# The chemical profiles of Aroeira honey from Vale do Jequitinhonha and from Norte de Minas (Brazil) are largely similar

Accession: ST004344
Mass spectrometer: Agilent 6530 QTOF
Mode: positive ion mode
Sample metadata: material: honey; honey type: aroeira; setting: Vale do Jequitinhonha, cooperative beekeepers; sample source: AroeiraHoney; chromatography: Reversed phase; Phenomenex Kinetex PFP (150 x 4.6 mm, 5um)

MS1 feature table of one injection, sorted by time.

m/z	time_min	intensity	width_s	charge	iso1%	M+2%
303.289	1.18	9.9e2	3	-	-	-
179.071	1.19	2.3e3	9	-	-	-
393.297	1.19	1.8e3	25	1	42	-
331.319	1.19	1.3e3	21	-	-	-
101.060	1.19	1.3e3	5	-	-	-
221.117	1.19	1.2e3	4	-	-	-
309.124	1.19	1.2e3	22	-	-	-
124.039	1.19	1.0e3	9	-	-	-
297.239	1.19	1.0e3	3	-	-	-
255.174	1.19	1.0e3	3	-	-	-
125.095	1.19	9.2e2	4	-	-	-
279.160	1.20	3.8e3	11	-	-	-
213.183	1.20	1.7e3	2	-	-	-
271.206	1.20	1.2e3	6	-	-	-
255.268	1.20	1.1e3	4	-	-	-
163.040	1.20	1.1e3	4	-	-	-
115.930	1.20	1.1e3	8	-	-	-
353.302	1.20	1.1e3	13	-	-	-
147.065	1.20	9.4e2	7	-	-	-
109.101	1.21	1.3e3	7	-	-	-
273.221	1.21	1.2e3	6	-	-	-
311.139	1.21	1.1e3	6	-	-	-
319.286	1.21	9.4e2	3	-	-	-
273.186	1.21	2.1e3	8	-	-	-
371.316	1.21	1.8e3	29	-	-	-
135.081	1.21	1.3e3	3	-	-	-
263.236	1.21	1.2e3	5	-	-	-
338.344	1.21	1.2e3	10	-	-	-
161.094	1.21	1.1e3	5	-	-	-
257.225	1.21	9.6e2	4	-	-	-
167.034	1.22	2.5e3	13	-	-	-
419.316	1.22	2.0e3	20	-	-	-
392.288	1.22	2.0e3	23	-	-	-
135.117	1.22	9.7e2	5	-	-	-
102.945	1.22	9.2e2	16	-	-	-
111.044	1.23	2.3e3	21	-	-	-
113.060	1.23	1.1e3	13	-	-	-
127.040	1.25	2.1e3	5	-	-	-
179.068	1.25	1.4e3	5	-	-	-
133.065	1.26	1.4e3	13	-	-	-
